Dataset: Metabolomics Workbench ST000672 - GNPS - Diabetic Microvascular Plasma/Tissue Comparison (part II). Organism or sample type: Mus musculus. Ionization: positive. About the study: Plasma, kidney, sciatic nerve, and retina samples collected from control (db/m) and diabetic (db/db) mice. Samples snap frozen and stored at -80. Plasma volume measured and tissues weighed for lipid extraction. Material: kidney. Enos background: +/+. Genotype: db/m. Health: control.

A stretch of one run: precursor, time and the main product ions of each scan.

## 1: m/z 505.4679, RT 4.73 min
strong (>30%): 505.469
medium (5-30%): 432.384
weak (<5%): 123.116 333.247 366.331 404.398 427.366 445.378 447.385 469.401 488.456 503.847

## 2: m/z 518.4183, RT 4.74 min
strong (>30%): 100.114 518.422
medium (5-30%): 83.086
weak (<5%): 100.137 369.344 421.348 459.252

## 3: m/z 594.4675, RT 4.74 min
strong (>30%): 184.073 397.383
medium (5-30%): 104.109 576.440
weak (<5%): 258.112 487.053

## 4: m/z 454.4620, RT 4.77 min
strong (>30%): 413.264 437.433
medium (5-30%): 88.114 301.140 437.461

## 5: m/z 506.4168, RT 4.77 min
strong (>30%): 88.114 506.417
medium (5-30%): 100.115 219.131 433.380
weak (<5%): 234.150 433.397 446.373

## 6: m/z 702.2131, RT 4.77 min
strong (>30%): 355.069 371.103 429.087 445.119 702.211
medium (5-30%): 184.072 223.063 267.000 281.051 297.080 341.017 667.182 684.563 685.190

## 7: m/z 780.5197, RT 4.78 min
strong (>30%): 682.558 780.519
medium (5-30%): 184.073 264.268 502.498 520.508 639.496 700.568 762.503

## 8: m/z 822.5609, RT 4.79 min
strong (>30%): 822.557
medium (5-30%): 184.073 804.548
weak (<5%): 597.488 681.504 819.928

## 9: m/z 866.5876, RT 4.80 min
strong (>30%): 866.582
medium (5-30%): 184.072 790.568 808.573
weak (<5%): 600.503 627.535 683.521 728.491 806.507 806.572 807.507 830.560 848.544 848.575

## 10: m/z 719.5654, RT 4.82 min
strong (>30%): 184.074 719.563
medium (5-30%): 465.343 701.560
weak (<5%): 447.343

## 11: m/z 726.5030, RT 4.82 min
strong (>30%): 726.502
medium (5-30%): 184.074 341.306 585.483
weak (<5%): 86.096 227.182 335.140 336.133 717.429

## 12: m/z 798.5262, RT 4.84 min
strong (>30%): 184.073 391.285 780.548
medium (5-30%): 149.023 341.305 609.482 639.496 657.505 683.562 701.573 781.527
weak (<5%): 279.160 615.491 739.478

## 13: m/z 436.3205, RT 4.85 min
strong (>30%): 149.023 391.285 419.317
medium (5-30%): 57.073 71.088 91.056 113.134 129.073 167.035 171.120 279.156 353.219 391.302 419.391

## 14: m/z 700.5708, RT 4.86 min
strong (>30%): 184.073 682.557
medium (5-30%): 185.076 264.269 502.496 520.506
weak (<5%): 538.522

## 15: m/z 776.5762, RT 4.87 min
strong (>30%): 776.571
medium (5-30%): 184.073 758.559
weak (<5%): 635.466 635.514 742.563

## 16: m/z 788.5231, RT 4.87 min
strong (>30%): 788.520
medium (5-30%): 184.073 599.500 647.496 770.520
weak (<5%): 383.251 385.272 399.247 401.266 597.481 629.498 729.478 770.577 771.503

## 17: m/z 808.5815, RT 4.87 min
strong (>30%): 790.572 808.574
medium (5-30%): 184.073 623.501
weak (<5%): 339.287

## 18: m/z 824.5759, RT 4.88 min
strong (>30%): 824.573
medium (5-30%): 184.073 790.568 806.562
weak (<5%): 738.504 778.535 788.553

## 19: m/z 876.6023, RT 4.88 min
strong (>30%): 516.476 534.487 599.502 696.535 858.592 876.598
medium (5-30%): 262.252 504.474 552.494 714.549 859.530

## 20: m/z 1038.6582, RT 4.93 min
strong (>30%): 534.486 1020.636 1038.650
medium (5-30%): 516.475 552.497 696.539 858.590 876.596
weak (<5%): 262.253 504.476

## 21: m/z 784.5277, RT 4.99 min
strong (>30%): 784.531
medium (5-30%): 184.073 599.498 766.564
weak (<5%): 375.251 598.485 625.504 643.473 643.522 750.527

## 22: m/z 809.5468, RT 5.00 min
strong (>30%): 624.505 791.576
medium (5-30%): 184.073 623.501

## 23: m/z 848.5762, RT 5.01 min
strong (>30%): 848.574
medium (5-30%): 184.073 623.503 830.567
weak (<5%): 764.517 789.493 790.559

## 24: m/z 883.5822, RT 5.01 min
strong (>30%): 623.503 883.589
medium (5-30%): 627.536 825.580 866.554

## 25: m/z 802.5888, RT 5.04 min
strong (>30%): 184.074 784.583
medium (5-30%): 643.517 768.553

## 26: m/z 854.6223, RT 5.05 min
strong (>30%): 854.623
medium (5-30%): 184.073 577.508
weak (<5%): 575.504 576.507 623.503 624.504 796.518 796.551 822.573 826.529 836.597 837.538

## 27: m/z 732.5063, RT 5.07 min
strong (>30%): 184.076 591.499
medium (5-30%): 467.374 491.411 496.342 547.345 573.496 591.445 671.461 714.506 714.534 714.570
weak (<5%): 715.498 730.217

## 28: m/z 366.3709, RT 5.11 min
strong (>30%): 284.293 366.374
medium (5-30%): 88.113 279.094
weak (<5%): 102.092 201.049 223.119 281.154 331.254 349.307 349.323 349.349

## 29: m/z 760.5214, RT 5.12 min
strong (>30%): 575.501 760.513
medium (5-30%): 184.073 619.471
weak (<5%): 702.555

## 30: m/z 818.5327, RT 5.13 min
strong (>30%): 184.074 623.503 784.583 800.576
medium (5-30%): 782.562

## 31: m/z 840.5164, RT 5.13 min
strong (>30%): 184.073 822.553
medium (5-30%): 185.077 218.016 339.289 387.289 596.390 657.494 752.493 780.532 782.527 782.579 806.560 823.546

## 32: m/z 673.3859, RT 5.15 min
strong (>30%): 184.072 548.034 638.483 656.383

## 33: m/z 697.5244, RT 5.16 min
strong (>30%): 638.451 697.521
medium (5-30%): 514.458
weak (<5%): 184.074 492.475 524.471 679.540

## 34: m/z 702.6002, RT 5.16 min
strong (>30%): 184.073 185.076
medium (5-30%): 684.548
weak (<5%): 125.000

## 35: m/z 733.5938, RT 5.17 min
strong (>30%): 184.072 675.539
medium (5-30%): 592.497

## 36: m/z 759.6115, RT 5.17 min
strong (>30%): 184.073 701.558
medium (5-30%): 618.514

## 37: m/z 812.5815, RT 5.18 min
strong (>30%): 623.502
medium (5-30%): 600.502 795.523

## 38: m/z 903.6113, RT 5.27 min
strong (>30%): 626.520
medium (5-30%): 625.517 886.550

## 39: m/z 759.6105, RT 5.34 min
strong (>30%): 701.557
medium (5-30%): 184.073

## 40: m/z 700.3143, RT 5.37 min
strong (>30%): 184.073 517.420 520.500 641.411 682.553
medium (5-30%): 146.982 262.258 263.253 264.276 495.438 502.503 519.480 683.489
weak (<5%): 691.417

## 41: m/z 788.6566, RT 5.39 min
strong (>30%): 184.073 603.523 701.555
medium (5-30%): 599.499 601.515 602.520 647.492

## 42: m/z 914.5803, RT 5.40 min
strong (>30%): 637.519 914.585
medium (5-30%): 623.504 897.526 897.563
weak (<5%): 636.546 896.578

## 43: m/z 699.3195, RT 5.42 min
strong (>30%): 681.545
medium (5-30%): 184.075 262.252 263.255 518.494 519.494 537.511
weak (<5%): 501.502

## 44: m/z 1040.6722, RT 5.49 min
strong (>30%): 536.503 1022.661 1040.667
medium (5-30%): 518.489 554.514 698.559 860.606
weak (<5%): 264.268 506.491 878.608

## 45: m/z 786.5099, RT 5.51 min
strong (>30%): 601.517 645.487 786.513
weak (<5%): 184.073

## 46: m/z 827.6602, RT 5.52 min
strong (>30%): 184.073 644.470 768.463 809.585
medium (5-30%): 185.076 643.466 767.462 810.546
weak (<5%): 622.491 625.523 627.529 638.523

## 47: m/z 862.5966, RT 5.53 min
strong (>30%): 804.552 862.597
medium (5-30%): 184.074 264.270 520.507 585.523 682.558 844.613
weak (<5%): 538.516 700.571 845.553

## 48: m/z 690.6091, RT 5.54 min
strong (>30%): 184.073 185.076
medium (5-30%): 672.548
weak (<5%): 125.000

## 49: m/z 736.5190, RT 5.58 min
strong (>30%): 595.470
medium (5-30%): 551.501
weak (<5%): 184.072

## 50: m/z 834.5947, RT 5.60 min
strong (>30%): 649.516 834.588
medium (5-30%): 184.073
weak (<5%): 341.304 816.578

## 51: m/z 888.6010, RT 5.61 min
strong (>30%): 611.538 628.534 830.565
medium (5-30%): 184.073 341.303 627.531 805.547 871.564
weak (<5%): 703.553

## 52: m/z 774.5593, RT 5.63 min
strong (>30%): 774.557
medium (5-30%): 184.073 589.517 601.517
weak (<5%): 383.258 575.503 578.509 579.525 599.505 621.487 633.485 757.530

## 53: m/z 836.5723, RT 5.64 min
strong (>30%): 651.532 695.500
medium (5-30%): 184.073

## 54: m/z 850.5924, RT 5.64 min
strong (>30%): 850.583
medium (5-30%): 184.073 832.582
weak (<5%): 790.570 792.550 847.865

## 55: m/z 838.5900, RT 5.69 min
strong (>30%): 653.539
medium (5-30%): 651.532 652.536 780.550
weak (<5%): 184.074 697.508

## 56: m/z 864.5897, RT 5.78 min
strong (>30%): 864.589
medium (5-30%): 184.074 522.515 846.616
weak (<5%): 264.268 265.272 520.509 521.512 604.534 683.556 684.566 702.574 781.557 806.558

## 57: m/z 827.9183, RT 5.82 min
strong (>30%): 184.075 627.542 628.528 809.583
medium (5-30%): 125.000 627.513 628.553 629.533 810.530 810.556
weak (<5%): 221.065 809.614

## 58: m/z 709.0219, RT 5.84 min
strong (>30%): 184.074 185.075 186.079
medium (5-30%): 187.081 188.081 526.499 526.525 650.504
weak (<5%): 124.998

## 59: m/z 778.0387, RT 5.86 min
strong (>30%): 184.073
medium (5-30%): 185.075 595.462 605.537 606.553 609.488 628.542 637.515 703.564 778.039
weak (<5%): 604.542 605.559 627.521 734.513

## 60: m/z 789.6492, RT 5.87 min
strong (>30%): 604.537 648.504
medium (5-30%): 603.532 647.501
